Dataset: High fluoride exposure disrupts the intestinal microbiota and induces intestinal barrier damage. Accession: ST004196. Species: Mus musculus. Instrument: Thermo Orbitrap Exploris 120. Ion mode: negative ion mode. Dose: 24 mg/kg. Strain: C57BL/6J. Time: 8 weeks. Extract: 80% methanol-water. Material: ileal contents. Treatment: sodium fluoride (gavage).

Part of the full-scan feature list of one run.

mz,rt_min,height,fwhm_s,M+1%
219.0982,0.63,1.3e6,3,-
733.2155,0.63,1.0e6,3,-
678.2130,0.63,1.0e6,3,-
183.9625,0.63,9.1e5,3,-
277.0505,0.63,8.4e5,2,-
317.0537,0.63,7.0e5,4,-
452.1248,0.63,6.8e5,3,-
777.1688,0.63,4.4e5,2,-
349.0898,0.64,3.0e6,3,12
319.0794,0.64,2.4e6,3,-
187.0375,0.64,2.3e6,3,-
537.1663,0.64,2.0e6,3,24
699.2187,0.64,1.4e6,3,-
189.0345,0.64,1.0e6,2,-
841.2674,0.64,9.6e5,3,-
339.8965,0.64,8.0e5,1,-
375.1133,0.64,8.0e5,3,-
408.1173,0.64,7.6e5,2,-
136.0070,0.64,7.0e5,3,-
321.0762,0.64,7.0e5,3,-
496.1320,0.64,5.7e5,3,-
526.0782,0.64,5.0e5,4,-
151.0608,0.64,4.7e5,4,-
274.1037,0.64,2.8e6,5,-
378.1061,0.64,2.6e6,3,-
538.1436,0.64,1.5e6,3,-
516.1596,0.64,9.4e5,3,-
670.2070,0.64,7.6e5,2,-
247.0398,0.64,6.7e5,4,-
259.0125,0.64,5.2e5,4,-
280.1033,0.64,4.7e5,3,-
449.1057,0.65,3.1e6,4,-
719.2005,0.65,2.3e6,3,33
300.0613,0.65,2.0e6,3,-
237.0606,0.65,1.9e6,5,-
609.1870,0.65,1.7e6,3,42
231.0449,0.65,1.6e6,4,-
327.0926,0.65,1.3e6,4,-
970.2907,0.65,1.3e6,3,49
517.1625,0.65,1.3e6,3,-
